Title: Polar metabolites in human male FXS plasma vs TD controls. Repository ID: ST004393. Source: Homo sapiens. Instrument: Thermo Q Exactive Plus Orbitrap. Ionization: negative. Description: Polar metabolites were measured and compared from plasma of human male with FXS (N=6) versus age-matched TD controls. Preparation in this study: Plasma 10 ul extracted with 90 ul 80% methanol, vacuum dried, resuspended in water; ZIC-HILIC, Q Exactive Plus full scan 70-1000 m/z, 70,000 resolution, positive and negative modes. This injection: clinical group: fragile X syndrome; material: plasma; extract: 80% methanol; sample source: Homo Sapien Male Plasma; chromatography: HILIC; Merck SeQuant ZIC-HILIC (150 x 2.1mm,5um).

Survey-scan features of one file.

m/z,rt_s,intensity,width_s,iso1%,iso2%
697.482,116,4.9e5,16,-,-
213.089,116,4.8e5,11,-,-
133.040,116,4.7e5,11,-,-
426.367,116,4.7e5,10,-,-
116.024,116,4.3e5,10,-,-
457.354,116,4.2e5,12,-,-
146.035,116,4.2e5,11,-,-
202.073,116,4.1e5,10,-,-
160.051,116,4.0e5,8,-,-
244.677,116,3.2e5,10,-,-
200.094,116,3.1e5,6,-,-
441.359,116,3.1e5,14,-,-
425.328,116,3.1e5,11,-,-
196.146,116,3.0e5,16,-,-
241.217,117,5.9e5,11,-,-
393.302,117,5.8e5,12,-,-
239.165,117,4.9e5,13,-,-
449.328,117,4.6e5,14,33,-
220.941,117,4.0e5,6,-,-
444.320,117,3.4e5,13,-,-
409.333,117,3.4e5,12,-,-
590.452,117,3.4e5,17,-,-
482.357,117,3.3e5,17,-,-
280.622,117,3.2e5,7,-,-
477.359,117,3.2e5,11,-,-
581.241,117,3.0e5,10,-,-
229.054,117,2.8e5,7,-,-
663.231,117,2.3e5,16,-,-
266.889,117,1.8e5,7,-,-
218.160,118,8.1e5,11,35,-
144.056,118,7.0e5,11,-,-
240.173,118,6.5e5,15,29,-
870.588,118,5.5e5,17,-,-
197.154,118,5.4e5,9,-,-
507.370,118,5.1e5,13,37,-
210.078,118,4.8e5,11,-,-
216.089,118,4.0e5,8,-,-
190.073,118,3.7e5,10,-,-
119.060,118,3.3e5,6,-,-
185.082,118,3.2e5,10,-,-
459.141,118,2.9e5,13,-,-
551.396,118,2.5e5,14,-,-
239.085,118,2.4e5,9,-,-
242.189,118,2.4e5,11,-,-
371.190,118,2.3e5,10,-,-
191.093,118,2.2e5,6,-,-
228.173,118,2.0e5,12,-,-
417.301,118,6.8e5,12,31,-
383.154,118,4.1e5,7,-,-
477.322,118,4.1e5,11,-,-
241.072,118,3.5e5,9,-,-
407.317,118,3.1e5,11,-,-
395.317,118,2.9e5,12,-,-
433.296,118,2.6e5,14,-,-
222.938,118,2.6e5,8,-,-
480.341,118,2.3e5,11,-,-
352.086,118,2.2e5,9,-,-
227.038,118,2.2e5,6,-,-
459.312,118,2.2e5,14,-,-
411.312,118,2.1e5,10,-,-
423.312,118,2.1e5,13,-,-
475.343,118,2.0e5,14,-,-
264.891,118,1.8e5,6,-,-
465.323,118,1.8e5,14,-,-
451.307,118,1.6e5,14,-,-
403.285,118,1.6e5,16,-,-
497.292,118,1.3e5,6,-,-
237.149,118,1.3e5,9,-,-
381.301,118,1.2e5,9,-,-
495.369,118,1.1e5,13,-,-
561.416,118,1.0e5,7,-,-
435.312,119,7.7e5,14,28,-
389.270,119,7.5e5,10,28,-
217.152,119,3.5e5,14,-,-
821.575,119,2.8e5,16,-,-
345.280,119,2.4e5,12,-,-
377.270,119,2.2e5,18,-,-
252.173,119,1.9e5,11,-,-
244.137,119,1.9e5,6,-,-
259.028,119,1.4e5,4,-,-
254.623,119,7.6e5,10,29,-
455.339,119,2.1e5,16,-,-
239.075,119,1.8e5,6,-,-
421.296,119,1.5e5,11,-,-
497.349,119,1.4e5,10,-,-
503.339,119,9.0e4,6,-,-
205.159,120,5.2e5,14,-,-
319.264,120,4.1e5,10,-,-
253.181,120,3.4e5,14,-,-
415.322,120,2.9e5,14,31,-
194.131,120,2.7e5,9,-,-
245.067,120,1.8e5,9,-,-
329.170,120,1.4e5,6,-,-
329.085,121,7.5e5,9,19,-
479.338,121,7.1e5,15,-,-
363.254,121,5.3e5,10,24,-
269.140,121,4.2e5,9,-,-
315.099,121,3.0e5,13,-,-
409.296,121,3.0e5,14,-,-
614.456,121,2.3e5,11,-,-
